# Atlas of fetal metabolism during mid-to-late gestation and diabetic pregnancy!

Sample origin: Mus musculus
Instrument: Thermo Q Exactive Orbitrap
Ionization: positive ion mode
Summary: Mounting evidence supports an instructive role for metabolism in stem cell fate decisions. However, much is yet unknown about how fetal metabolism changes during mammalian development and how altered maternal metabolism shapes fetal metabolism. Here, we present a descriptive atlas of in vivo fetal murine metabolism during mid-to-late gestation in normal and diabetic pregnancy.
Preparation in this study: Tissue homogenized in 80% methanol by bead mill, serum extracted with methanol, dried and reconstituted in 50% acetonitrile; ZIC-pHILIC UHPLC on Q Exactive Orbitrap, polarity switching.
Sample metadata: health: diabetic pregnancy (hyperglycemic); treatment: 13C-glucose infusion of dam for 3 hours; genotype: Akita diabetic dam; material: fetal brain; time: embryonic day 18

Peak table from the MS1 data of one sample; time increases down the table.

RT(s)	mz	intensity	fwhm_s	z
334	130.125	1.7e5	22	-
334	130.081	1.5e5	16	-
334	194.102	1.4e5	25	-
334	118.091	1.3e5	22	-
334	118.082	1.3e5	28	-
334	130.082	1.2e5	25	-
334	130.079	7.0e4	19	-
334	245.076	6.6e4	28	-
334	351.175	6.3e4	22	-
334	304.149	5.7e4	25	-
334	319.113	5.7e4	25	-
334	282.048	5.3e4	28	-
334	395.141	4.7e4	19	-
334	244.136	4.0e4	25	-
334	477.161	3.4e4	25	-
334	100.076	1.9e4	41	-
337	368.217	9.5e4	25	-
337	300.191	8.9e4	19	-
337	259.164	6.4e4	22	-
337	118.104	5.6e4	25	-
337	364.170	4.7e4	15	-
337	269.135	4.7e4	15	-
337	413.177	3.5e4	15	-
337	176.128	2.1e4	63	-
337	196.063	1.9e4	15	-
340	118.121	1.8e5	37	-
340	130.048	1.6e5	12	-
340	130.091	1.4e5	22	-
340	281.135	1.4e5	19	1
340	212.175	1.3e5	82	-
340	130.090	1.2e5	22	-
340	130.093	6.1e4	25	-
340	235.092	5.3e4	19	-
340	786.162	4.2e4	28	1
340	352.170	4.1e4	19	-
340	244.129	3.8e4	41	-
340	478.145	3.1e4	25	-
340	162.050	3.0e4	16	-
340	233.149	2.0e4	22	-
340	104.060	1.4e4	16	-
343	120.084	1.7e5	9	-
343	212.105	9.4e4	28	-
343	257.074	5.3e4	28	-
343	262.139	4.8e4	12	-
343	171.089	4.4e4	28	-
343	174.050	3.5e4	22	-
343	170.117	3.3e4	31	-
343	216.123	2.6e4	28	-
343	252.118	1.9e4	15	-
343	192.123	1.4e4	12	-
346	359.155	1.8e5	19	1
346	224.058	2.4e4	19	-
346	213.159	1.7e4	34	-
346	190.012	1.5e4	19	-
349	267.119	9.7e4	22	-
349	174.038	5.3e4	25	-
349	350.155	4.1e4	19	-
349	316.114	3.3e4	19	-
349	273.048	2.6e4	25	-
353	117.040	1.2e5	32	-
353	355.204	4.0e4	32	-
353	381.179	3.7e4	22	-
353	155.042	3.6e4	13	-
353	211.105	3.5e4	19	-
353	231.226	2.0e4	16	-
356	234.143	1.1e5	22	-
356	160.096	1.0e5	53	-
356	160.034	8.0e4	32	-
356	182.077	6.9e4	22	-
356	498.279	6.2e4	29	-
356	235.080	6.2e4	70	-
356	253.115	6.0e4	19	-
356	154.026	6.0e4	25	-
356	337.160	4.4e4	25	-
356	123.040	4.0e4	136	-
356	217.118	3.6e4	13	-
356	212.071	2.9e4	70	-
356	106.086	2.7e4	123	-
356	252.048	2.4e4	19	-
356	227.138	2.2e4	26	-
356	379.170	1.8e4	26	-
359	198.089	1.8e5	22	-
359	147.044	1.2e5	19	-
359	254.123	1.0e5	22	-
359	117.088	9.6e4	32	-
359	350.101	8.9e4	22	-
359	123.044	8.4e4	25	-
359	306.080	6.5e4	25	-
359	157.097	6.5e4	44	-
359	272.079	5.6e4	22	-
359	140.059	3.7e4	19	-
359	372.082	3.4e4	16	-
362	284.098	1.3e5	28	-
362	219.133	1.2e5	38	-
362	226.044	1.1e5	25	-
362	286.175	1.0e5	35	-
362	297.144	9.4e4	25	-
362	309.147	8.2e4	29	-
362	119.049	8.0e4	19	-
362	204.063	7.0e4	25	-
362	174.148	5.5e4	32	-
362	330.168	5.2e4	57	-
362	235.147	3.9e4	22	-
362	220.037	3.8e4	19	-
362	190.143	3.5e4	32	-
362	399.161	3.3e4	19	-
362	279.100	3.1e4	48	-
362	100.076	2.9e4	61	-
362	183.078	2.8e4	13	-
362	434.333	2.5e4	41	-
362	232.131	2.1e4	19	-
362	218.102	2.1e4	22	-
365	354.201	1.5e5	35	-
365	158.092	1.2e5	29	-
365	188.035	1.0e5	19	-
365	371.112	5.5e4	19	-
365	90.092	3.1e4	299	-
369	117.108	8.6e4	29	-
369	247.128	4.8e4	32	-
369	116.143	4.1e4	22	-
369	182.016	3.5e4	29	-
369	182.107	3.2e4	29	-
369	130.159	2.7e4	22	-
369	173.081	2.2e4	145	-
372	144.085	8.3e4	25	-
372	162.095	7.1e4	32	-
372	369.212	5.7e4	32	-
372	393.168	5.6e4	35	-
372	357.212	1.6e4	25	-
375	162.082	1.1e5	12	-
375	213.063	8.7e4	26	-
375	160.142	6.9e4	16	-
375	146.070	6.1e4	22	-
375	175.045	4.6e4	19	-
375	274.186	2.9e4	16	-
375	97.992	2.3e4	117	-
375	171.099	1.4e4	44	-
378	162.121	1.9e5	22	-
378	162.098	1.7e5	19	-
378	162.125	1.7e5	19	-
378	162.101	1.3e5	22	-
378	175.057	7.7e4	16	-
378	270.119	4.5e4	19	-
378	112.076	4.2e4	19	-
378	147.114	2.9e4	16	-
378	407.109	2.9e4	19	-
378	122.066	2.9e4	13	-
378	172.096	2.8e4	45	-
378	386.194	2.6e4	22	-
378	290.268	2.6e4	67	-
378	201.123	2.5e4	22	-
378	122.117	2.3e4	13	-
378	179.063	2.3e4	57	-
378	280.263	2.1e4	29	-
381	160.109	1.8e5	19	-
381	160.078	1.5e5	22	-
381	162.085	1.4e5	22	-
381	596.215	1.0e5	22	1
381	161.130	9.9e4	26	-
381	160.124	8.1e4	29	-
381	160.121	5.2e4	22	-
381	160.106	4.6e4	19	-
381	276.144	4.0e4	13	-
381	158.081	3.8e4	44	-
381	291.021	3.6e4	13	-
381	244.117	3.5e4	54	-
381	246.144	2.3e4	16	-
381	362.120	2.2e4	13	-
381	256.263	2.2e4	41	-
381	391.960	1.9e4	19	-
384	269.039	1.3e5	19	-
384	183.043	1.0e5	23	-
384	146.164	8.1e4	29	-
384	144.102	6.3e4	23	-
384	398.129	6.1e4	19	-
384	139.018	5.7e4	64	-
384	279.118	5.0e4	19	-
384	176.105	4.9e4	22	-
384	175.132	4.3e4	26	-
384	230.042	4.2e4	19	-
384	104.099	3.7e4	32	-
384	164.066	3.7e4	45	-
384	160.060	3.6e4	20	-
384	146.072	3.5e4	16	-
384	146.112	3.5e4	29	-
384	275.134	3.3e4	19	-
384	166.097	3.2e4	23	-
384	224.185	2.8e4	44	-
384	206.067	1.7e4	29	-
388	342.201	6.2e4	23	-
388	168.076	5.8e4	23	-
388	228.107	4.8e4	42	-
388	262.128	4.5e4	20	-
388	213.015	3.9e4	23	-
388	175.047	3.7e4	16	-
388	219.026	3.6e4	26	-
388	230.027	2.6e4	38	-
388	365.206	1.7e4	44	-
388	234.108	1.7e4	19	-
388	129.066	1.7e4	32	-
388	220.081	1.6e4	13	-
391	180.086	1.8e5	26	1
391	198.097	1.4e5	19	-
391	225.071	1.3e5	26	-
391	256.165	1.0e5	57	1
391	344.088	8.2e4	29	-
391	127.050	4.7e4	19	-
391	190.082	4.5e4	23	-
391	413.096	4.4e4	19	-
391	254.069	4.0e4	29	-
391	208.045	3.5e4	26	-
391	104.043	3.5e4	38	-
391	206.062	3.3e4	13	-
391	262.102	3.0e4	16	-
391	292.035	2.9e4	16	-
391	156.102	2.8e4	29	-
391	209.072	2.7e4	13	-
391	276.155	2.2e4	16	-
391	202.070	1.9e4	26	-
391	174.112	1.5e4	19	-
394	102.055	1.2e5	19	-
394	332.074	9.7e4	19	-
394	210.061	8.0e4	19	-
394	192.065	5.7e4	16	-
394	248.112	5.6e4	19	-
394	330.129	5.1e4	19	-
394	351.157	3.2e4	16	-
394	209.077	3.1e4	26	-
394	174.039	2.9e4	35	-
394	192.086	2.8e4	16	-
394	190.049	2.6e4	38	-
394	142.086	2.6e4	45	-
394	236.112	2.4e4	32	-
394	305.127	2.1e4	13	-
394	189.113	2.1e4	32	-
394	141.113	2.0e4	44	-
394	137.046	2.0e4	16	-
394	218.102	1.9e4	16	-
394	104.067	1.8e4	13	-
394	104.099	1.8e4	29	-
394	133.032	1.7e4	13	-
394	190.034	1.7e4	13	-
397	212.063	1.6e5	13	-
397	230.121	1.5e5	48	1
397	282.118	1.2e5	25	1
397	440.205	9.9e4	42	-
397	350.101	8.0e4	19	-
397	372.083	5.0e4	25	-
397	188.128	2.4e4	35	-
397	244.048	2.4e4	19	-
397	274.175	1.9e4	26	-
397	214.032	1.8e4	19	-
397	401.247	1.6e4	32	-
397	84.081	1.3e4	19	-
397	195.122	1.3e4	19	-
401	164.029	1.4e5	19	-
401	252.107	7.1e4	22	1
401	200.113	7.1e4	25	-
401	208.078	4.2e4	22	-
401	209.068	3.7e4	67	-
401	189.106	3.5e4	22	-
401	345.168	3.3e4	13	-
401	360.139	2.9e4	16	-
401	190.118	2.3e4	22	-
401	229.129	1.9e4	16	-
401	171.089	1.9e4	32	-
401	229.128	1.7e4	16	-
404	212.127	1.7e5	32	-
404	274.091	1.6e5	22	-
404	211.088	1.5e5	19	-
404	212.086	1.3e5	38	-
404	176.128	1.2e5	22	-
404	314.084	1.2e5	19	-
404	292.102	9.9e4	22	1
404	193.094	9.2e4	73	-
404	384.149	8.3e4	28	-
404	204.098	7.2e4	32	-
404	411.160	5.9e4	16	-
404	260.171	5.1e4	25	-
404	221.042	5.0e4	19	-
404	304.099	4.2e4	19	-
404	195.088	4.2e4	129	-
404	543.181	4.1e4	13	-
404	155.042	4.0e4	13	-
404	277.089	3.8e4	22	-
404	382.199	3.3e4	35	-
404	245.113	2.8e4	38	-
404	255.117	2.4e4	19	-
404	327.103	2.3e4	19	-
404	401.176	2.3e4	25	-
404	330.058	2.2e4	13	-
404	288.137	1.9e4	16	-
404	240.090	1.8e4	16	-
404	429.158	1.7e4	19	-
407	406.131	1.9e5	19	1
407	212.176	1.7e5	29	-
407	205.118	1.6e5	19	-
407	212.105	1.6e5	45	-
407	358.196	1.4e5	22	1
407	233.063	1.4e5	19	1
407	212.103	1.2e5	29	-
407	198.043	1.1e5	19	-
407	213.094	1.1e5	48	-
407	120.059	1.0e5	22	-
407	213.084	8.4e4	16	-
407	302.144	7.5e4	19	-
407	212.081	7.1e4	32	-
407	120.054	7.1e4	19	-
407	120.056	6.7e4	12	-
407	503.207	6.5e4	19	-
407	239.123	6.1e4	16	-
407	301.142	6.1e4	22	-
407	232.042	5.6e4	22	-
407	236.073	5.3e4	19	-
407	212.137	5.2e4	28	-
407	173.092	5.2e4	19	-
407	187.107	4.5e4	25	-
407	268.084	4.1e4	16	-
407	313.123	3.7e4	19	-
407	219.097	3.5e4	29	-
407	402.189	3.4e4	12	-
407	423.182	3.3e4	38	-
407	102.066	3.0e4	12	-
407	117.066	3.0e4	28	-
407	387.018	2.7e4	12	-
407	487.278	2.5e4	12	-
407	309.041	2.5e4	19	-
407	200.103	2.4e4	25	-
407	135.066	2.3e4	32	-
407	208.063	2.3e4	12	-
407	196.080	2.2e4	38	-
407	124.097	2.0e4	32	-
407	165.075	1.8e4	19	-
407	210.085	1.7e4	13	-
407	226.079	1.5e4	12	-
410	302.134	1.6e5	19	-
410	290.134	1.6e5	19	1
410	219.047	1.3e5	12	-
410	174.076	1.3e5	22	-
410	189.087	1.2e5	25	-
410	181.033	1.1e5	16	-
410	84.045	6.7e4	22	-
410	148.060	5.6e4	32	-
410	346.123	4.8e4	16	-
410	250.085	4.8e4	16	-
410	176.091	4.6e4	82	-
410	311.108	3.7e4	32	-
410	441.154	3.4e4	19	-
410	422.105	3.3e4	19	-
410	265.085	2.9e4	22	-
410	502.274	2.7e4	16	-
410	128.071	2.6e4	25	-
410	231.097	2.4e4	28	-
410	230.078	2.3e4	16	-
410	138.599	2.1e4	19	-
410	294.118	1.9e4	22	-
413	360.149	1.8e5	16	-
413	279.047	1.1e5	12	-
413	267.126	1.0e5	13	-
413	268.129	7.3e4	16	-
413	401.213	7.2e4	22	-
413	120.047	7.0e4	16	-
413	308.090	6.9e4	38	-
413	272.143	6.3e4	16	-
413	203.102	3.8e4	16	-
413	218.150	2.7e4	12	-
413	210.097	2.7e4	32	-
416	219.133	1.5e5	15	-
416	212.130	1.3e5	13	-
416	523.047	1.3e5	12	-
416	398.032	1.3e5	27	-
416	212.054	3.4e4	25	-
420	280.091	1.7e5	21	-
420	223.081	1.5e5	22	-
420	309.128	1.4e5	19	1
420	258.140	1.3e5	18	-
420	188.103	1.1e5	19	-
420	233.113	1.0e5	21	-
420	385.153	8.8e4	10	-
420	328.113	8.1e4	13	-
420	383.086	6.9e4	19	-
420	284.079	5.8e4	13	-
420	212.111	4.4e4	35	-
420	106.086	2.8e4	51	-
423	114.055	6.0e4	15	-
426	126.041	1.7e5	15	-
426	71.073	9.1e4	9	-
428	876.106	1.5e5	12	-
428	86.096	7.2e4	12	-
431	250.993	1.8e5	14	-
431	723.111	1.7e5	27	-
431	633.152	1.6e5	14	-
431	90.046	1.2e5	36	-
434	301.126	1.6e5	11	-
437	91.286	1.3e5	24	-
440	249.155	1.9e5	27	-
447	258.075	1.3e5	18	-
447	351.079	1.1e5	21	-
449	177.039	1.8e5	21	-
449	101.071	1.8e5	30	-
